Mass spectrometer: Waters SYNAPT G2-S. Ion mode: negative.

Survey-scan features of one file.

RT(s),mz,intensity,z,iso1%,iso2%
389,780.206,8.7e2,-,-,-
389,1027.557,8.1e2,-,-,-
389,682.198,7.5e2,1,49,-
389,1183.503,6.1e2,-,-,-
389,634.235,5.2e2,-,-,-
389,1110.518,4.4e2,1,84,-
390,500.267,3.5e3,1,35,-
390,854.216,2.2e3,-,-,-
390,547.291,1.2e3,1,36,-
390,708.212,6.8e2,-,-,-
390,750.178,3.9e2,-,-,-
391,236.095,2.2e3,-,-,-
391,526.245,9.3e2,-,-,-
391,802.209,5.2e2,-,-,-
392,1117.522,1.5e3,1,45,-
392,642.223,1.3e3,1,39,-
392,1185.509,8.4e2,1,51,-
392,411.198,4.3e2,-,-,-
392,513.231,3.8e2,-,-,-
394,784.215,3.9e3,1,34,-
394,570.226,2.1e3,1,33,38
394,852.202,1.7e3,1,49,-
394,596.222,1.5e3,-,-,-
394,534.249,1.4e3,1,18,-
394,1115.507,1.1e3,-,-,-
394,710.210,1.0e3,-,-,-
394,920.190,9.7e2,-,-,-
394,732.194,8.2e2,-,-,-
394,598.266,8.1e2,-,-,-
394,1084.490,8.1e2,-,-,-
394,624.281,7.6e2,-,-,-
394,602.235,7.0e2,-,-,-
394,612.189,6.1e2,-,-,-
394,774.185,5.9e2,-,-,-
394,343.212,5.6e2,-,-,-
394,800.183,5.3e2,-,-,-
394,778.198,5.1e2,-,-,-
394,988.176,4.6e2,-,-,-
394,597.245,4.6e2,-,-,-
394,846.186,4.6e2,1,63,-
394,550.212,3.9e2,-,-,-
394,570.307,3.8e2,-,-,-
394,676.335,3.7e2,-,-,-
395,497.275,2.3e3,-,-,-
395,365.232,1.0e3,-,-,-
395,664.210,9.4e2,-,-,-
395,542.244,8.7e2,-,-,-
395,706.201,5.8e2,-,-,-
395,680.179,4.4e2,-,-,-
395,209.079,4.3e2,-,-,-
396,150.002,2.0e3,-,-,-
396,387.201,1.6e3,-,-,-
396,154.948,7.8e2,-,-,-
396,501.283,5.7e2,-,-,-
396,224.939,5.3e2,-,-,-
396,347.243,4.7e2,-,-,-
396,393.192,4.6e2,-,-,-
396,582.879,4.4e2,-,-,-
397,423.273,1.7e3,-,-,-
397,634.262,1.3e3,-,-,-
397,243.880,6.2e2,-,-,-
397,150.916,4.6e2,-,-,-
398,313.119,1.8e3,-,-,-
398,411.202,9.7e2,-,-,-
398,439.188,5.8e2,-,-,-
398,304.913,5.1e2,-,-,-
398,363.181,4.2e2,-,-,-
399,646.324,1.9e3,1,48,-
399,381.191,7.9e2,-,-,-
399,642.227,6.7e2,-,-,-
399,588.897,6.4e2,-,-,-
399,578.240,5.1e2,-,-,-
399,743.538,4.7e2,-,-,-
399,157.012,4.0e2,-,-,-
399,457.205,3.9e2,-,-,-
399,518.872,3.7e2,-,-,-
400,389.217,1.5e3,-,-,-
400,309.099,1.4e3,-,-,-
400,764.520,8.2e2,-,-,-
400,427.070,6.2e2,-,-,-
400,295.118,5.1e2,-,-,-
400,339.867,4.7e2,-,-,-
400,518.868,4.2e2,-,-,-
400,586.858,4.2e2,-,-,-
400,289.885,3.8e2,-,-,-
401,242.943,1.8e3,-,-,-
401,442.189,1.2e3,-,-,-
401,560.274,1.2e3,-,-,-
401,172.958,4.0e2,-,-,-
401,380.972,3.7e2,-,-,-
402,248.960,3.4e3,-,-,-
402,255.066,3.0e3,-,-,-
402,316.947,2.4e3,-,-,-
402,530.263,1.7e3,1,49,-
402,384.935,1.4e3,-,-,-
402,452.922,1.2e3,-,-,-
402,378.917,1.2e3,-,-,-
402,542.278,9.3e2,-,-,-
402,520.908,8.4e2,-,-,-
402,350.160,7.9e2,-,-,-
402,500.274,6.6e2,-,-,-
402,638.294,6.5e2,-,-,-
402,572.311,6.4e2,-,-,-
402,503.188,5.8e2,-,-,-
402,301.120,5.3e2,-,-,-
403,435.199,2.1e3,-,-,-
403,333.170,1.5e3,1,36,-
403,528.298,1.3e3,1,49,-
403,239.090,8.7e2,-,-,-
403,446.905,6.9e2,-,-,-
403,567.261,4.7e2,-,-,-
403,898.482,4.4e2,-,-,-
404,487.235,2.2e3,1,24,-
404,284.093,1.3e3,-,-,-
404,146.961,9.1e2,-,-,-
404,273.062,8.8e2,-,-,-
404,139.113,8.3e2,-,-,-
404,531.258,7.9e2,-,-,-
404,489.322,7.1e2,-,-,-
404,524.265,5.6e2,-,-,-
404,163.034,5.4e2,-,-,-
404,349.087,5.3e2,-,-,-
404,572.326,5.1e2,-,-,-
404,351.144,4.3e2,-,-,-
404,151.114,4.1e2,-,-,-
404,383.206,4.1e2,-,-,-
404,744.547,4.0e2,-,-,-
406,802.556,2.1e3,-,-,-
406,180.973,1.7e3,-,-,-
406,171.103,1.5e3,-,-,-
406,526.282,1.2e3,-,-,-
406,804.570,1.2e3,1,36,-
406,499.271,1.1e3,-,-,-
406,632.248,1.0e3,-,-,-
406,826.556,8.9e2,-,-,-
406,831.589,5.0e2,-,-,-
406,178.051,4.8e2,-,-,-
406,232.925,4.3e2,-,-,-
407,850.556,1.7e3,1,51,33
407,562.242,1.4e3,1,33,-
407,351.050,1.1e3,-,-,-
407,310.930,1.0e3,-,-,-
407,360.148,5.7e2,-,-,-
407,338.159,5.0e2,-,-,-
407,437.215,4.8e2,-,-,-
408,130.966,1.9e3,-,-,-
408,571.311,1.5e3,-,-,-
408,663.336,1.5e3,-,-,-
408,648.242,1.4e3,-,-,-
408,560.228,1.3e3,-,-,-
408,830.490,1.0e3,1,74,-
408,784.215,7.5e2,-,-,-
408,738.506,7.0e2,1,72,-
408,583.294,6.6e2,-,-,-
408,450.882,5.1e2,-,-,-
408,855.591,4.7e2,-,-,-
408,615.282,4.0e2,-,-,-
408,398.867,3.9e2,-,-,-
409,561.308,3.9e3,1,35,8
409,763.508,2.0e3,1,56,21
409,313.119,1.3e3,-,-,-
409,788.519,1.3e3,-,-,-
409,790.535,8.9e2,-,-,-
409,742.537,8.9e2,-,-,-
409,361.140,7.5e2,-,-,-
409,834.521,4.3e2,1,55,-
410,634.262,2.6e3,-,-,-
410,702.247,2.1e3,-,-,-
410,531.296,1.1e3,-,-,-
410,803.560,9.3e2,-,-,-
410,540.297,8.9e2,-,-,-
410,767.540,8.8e2,-,-,-
410,649.358,8.3e2,-,-,-
410,587.313,6.0e2,-,-,-
410,421.260,5.8e2,-,-,-
410,629.294,4.3e2,-,-,-
410,827.559,4.0e2,-,-,-
410,325.127,3.6e2,-,-,-
411,201.113,3.4e3,-,-,-
411,223.096,1.7e3,-,-,-
411,545.277,1.3e3,-,-,-
411,507.201,6.2e2,-,-,-
411,379.176,4.4e2,-,-,-
412,572.241,3.9e3,1,35,46
412,644.239,2.8e3,1,30,-
412,514.433,2.0e3,-,-,-
412,536.264,1.9e3,-,-,-
412,626.296,1.6e3,1,54,-
412,666.223,1.6e3,-,-,-
412,599.240,1.3e3,-,-,-
412,640.228,9.8e2,-,-,-
412,273.134,4.5e2,-,-,-
412,487.306,3.9e2,-,-,-
413,1067.525,2.9e3,1,45,-
413,487.233,1.8e3,-,-,-
413,1113.519,1.7e3,-,-,-
413,614.207,1.5e3,1,31,-
413,1033.540,1.2e3,1,49,-
413,1135.508,8.1e2,-,-,-
413,1181.507,7.4e2,-,-,-
413,599.259,4.9e2,-,-,-
413,1115.520,4.2e2,-,-,-
414,568.200,1.1e3,1,33,-
414,548.296,1.0e3,-,-,-
414,252.087,7.6e2,-,-,-
414,1084.489,7.5e2,-,-,-
414,1082.483,7.1e2,-,-,-
415,598.237,3.4e3,-,-,-
415,1109.511,8.6e2,1,77,-
415,667.225,6.5e2,-,-,-
415,552.229,5.9e2,-,-,-
415,537.268,5.9e2,-,-,-
415,734.216,5.8e2,-,-,-
415,586.272,4.3e2,-,-,-
415,916.189,3.9e2,-,-,-
416,854.218,2.2e3,1,34,-
416,712.227,1.6e3,-,-,-
416,780.214,1.1e3,-,-,-
416,922.203,8.8e2,-,-,-
416,848.199,8.3e2,-,-,-
416,653.257,7.6e2,-,-,-
416,708.216,6.9e2,-,-,-
416,990.195,5.9e2,-,-,-
416,776.200,5.8e2,-,-,-
416,710.215,5.4e2,-,-,-
416,301.128,4.4e2,-,-,-
418,788.520,1.3e3,-,-,-
418,495.316,6.0e2,-,-,-
418,852.572,4.8e2,-,-,-
418,827.560,3.7e2,-,-,-
419,544.260,1.7e3,-,-,-
419,663.337,1.4e3,1,35,-
419,271.625,1.1e3,-,-,-
419,503.301,9.1e2,1,36,-
419,549.297,6.6e2,-,-,-
419,225.073,5.8e2,-,-,-
419,856.508,5.8e2,-,-,-
419,525.252,4.6e2,-,-,-
420,491.262,3.2e3,1,23,9
420,252.074,1.5e3,-,-,-
420,767.539,1.2e3,-,-,-
420,559.248,1.1e3,-,-,-
420,578.239,1.1e3,-,-,-
420,627.234,7.4e2,-,-,-
420,539.286,4.9e2,-,-,-
420,540.297,3.8e2,-,-,-
420,411.236,3.7e2,-,-,-
421,427.187,3.1e3,-,-,-
421,329.173,3.0e3,-,-,-
421,641.176,2.7e3,-,-,-
421,453.180,2.4e3,-,-,-
421,351.218,1.8e3,-,-,-
421,307.192,1.7e3,-,-,-
421,521.167,1.4e3,-,-,-
421,481.240,1.3e3,-,-,-
421,501.289,1.2e3,-,-,-
421,391.209,1.1e3,-,-,-
421,355.188,1.1e3,-,-,-
421,906.499,9.3e2,-,-,-
421,589.155,9.3e2,-,-,-
421,207.103,9.1e2,-,-,-
421,527.184,8.2e2,-,-,-
421,329.114,7.5e2,-,-,-
421,508.272,6.6e2,-,-,-
421,657.142,5.7e2,-,-,-
421,347.186,3.9e2,-,-,-
422,566.275,3.6e3,-,-,-
422,715.328,2.8e3,1,32,-
422,651.299,1.7e3,-,-,-
422,677.353,8.7e2,-,-,-
422,745.340,5.8e2,-,-,-
422,568.287,4.1e2,-,-,-
423,239.090,1.1e3,-,-,-
423,545.278,9.8e2,1,31,-
423,487.271,9.1e2,-,-,-
423,515.155,4.4e2,-,-,-
423,663.327,4.2e2,-,-,-
423,615.281,3.9e2,-,-,-
424,171.103,1.0e3,-,-,-
424,532.302,9.6e2,-,-,-
424,834.520,8.5e2,-,-,-
424,571.313,5.1e2,-,-,-
424,898.479,3.7e2,-,-,-
425,622.301,1.7e3,-,-,-
425,242.943,1.5e3,-,-,-
425,549.306,1.3e3,-,-,-
425,154.948,7.0e2,-,-,-
425,492.240,6.5e2,1,41,-
425,194.906,4.8e2,-,-,-
425,224.938,4.6e2,-,-,-
426,335.101,2.6e3,1,22,-
426,313.119,2.4e3,-,-,-
426,564.259,1.7e3,-,-,-
426,559.294,1.2e3,1,28,-
426,570.310,8.2e2,-,-,-
426,552.300,7.1e2,-,-,-
426,308.097,3.8e2,-,-,-
427,134.007,3.7e3,-,-,-
427,394.886,3.4e3,-,-,-
427,396.885,1.7e3,-,-,-
427,415.195,1.0e3,-,-,-
427,849.157,6.7e2,-,-,-
427,332.135,5.0e2,-,-,-
427,700.230,3.9e2,-,-,-
427,562.244,3.7e2,-,-,-
428,529.283,3.7e3,1,38,-
428,713.179,3.3e3,1,26,-
428,715.328,1.9e3,-,-,-
428,629.295,1.9e3,1,46,-
428,781.163,1.4e3,-,-,-
428,467.190,1.3e3,-,-,-
428,639.174,1.2e3,-,-,-
428,571.187,1.1e3,-,-,-
428,335.058,7.4e2,-,-,-
428,543.261,7.4e2,-,-,-
428,567.176,7.2e2,-,-,-
428,707.161,6.8e2,-,-,-
428,181.974,4.3e2,-,-,-
428,565.245,3.7e2,-,-,-
430,555.292,2.9e3,1,45,-
430,677.352,1.3e3,1,45,-
430,421.258,1.1e3,1,32,-
430,596.287,6.6e2,-,-,-
430,567.316,5.6e2,-,-,-
430,499.282,4.8e2,-,-,-
430,597.275,4.3e2,-,-,-
430,150.916,4.2e2,-,-,-
431,637.318,2.3e3,1,30,-
431,543.254,2.1e3,-,-,-
431,557.333,1.9e3,-,-,-
431,485.256,1.3e3,-,-,-
431,503.335,1.0e3,1,38,-
431,469.226,1.0e3,-,-,-
431,146.961,9.5e2,-,-,-
431,512.268,9.5e2,-,-,-
431,705.307,6.7e2,-,-,-
431,624.317,6.2e2,-,-,-
431,387.238,4.3e2,-,-,-
431,651.246,4.0e2,-,-,-
431,742.545,3.9e2,-,-,-
432,501.321,1.9e3,1,34,-
432,130.966,1.6e3,-,-,-
432,583.254,1.4e3,1,39,-
432,600.274,1.2e3,-,-,-
432,547.284,5.6e2,-,-,-
432,588.896,5.3e2,-,-,-
432,583.286,4.2e2,-,-,-
432,225.113,4.2e2,-,-,-
433,437.214,3.2e3,1,26,-
433,563.308,1.1e3,-,-,-
433,337.037,9.2e2,-,-,-
433,697.283,6.5e2,-,-,-
433,505.201,5.9e2,-,-,-
433,573.190,5.5e2,-,-,-
434,587.318,2.6e3,1,47,-
434,568.330,7.2e2,-,-,-
434,520.909,6.6e2,-,-,-
434,300.127,5.5e2,-,-,-
434,490.247,4.4e2,-,-,-
434,211.134,4.3e2,-,-,-
434,473.257,4.1e2,-,-,-
434,481.314,4.0e2,-,-,-
435,540.298,3.2e3,1,42,-
435,413.217,1.6e3,1,23,-
435,180.973,1.6e3,-,-,-
435,452.921,9.6e2,-,-,-
435,569.272,9.3e2,-,-,-
435,371.243,6.1e2,-,-,-
435,405.267,6.0e2,-,-,-
435,565.267,5.7e2,-,-,-
435,446.904,4.5e2,-,-,-
435,543.294,4.3e2,-,-,-
435,518.869,3.6e2,-,-,-
436,645.325,1.3e3,-,-,-
436,527.267,1.1e3,1,30,-
436,227.129,8.5e2,-,-,-
436,295.117,5.4e2,-,-,-
436,581.295,5.3e2,-,-,-
436,339.867,3.8e2,-,-,-
437,661.357,3.5e3,1,38,-
437,248.960,3.3e3,-,-,-
437,316.947,2.3e3,-,-,-
437,530.283,1.4e3,-,-,-
437,433.220,1.1e3,-,-,-
437,566.315,9.2e2,-,-,-
437,462.284,8.9e2,1,32,-
437,508.272,7.9e2,-,-,-
437,597.270,6.8e2,-,-,-
437,293.142,4.2e2,-,-,-
438,585.270,2.0e3,-,-,-
438,569.331,1.8e3,-,-,-
438,421.259,1.3e3,1,33,-
438,299.055,1.1e3,-,-,-
438,457.227,4.6e2,-,-,-
439,237.111,3.9e3,-,-,-
439,634.262,3.8e3,1,35,8
439,313.119,1.9e3,-,-,-
439,770.235,1.7e3,-,-,-
439,556.245,8.1e2,-,-,-
439,197.118,8.1e2,-,-,-
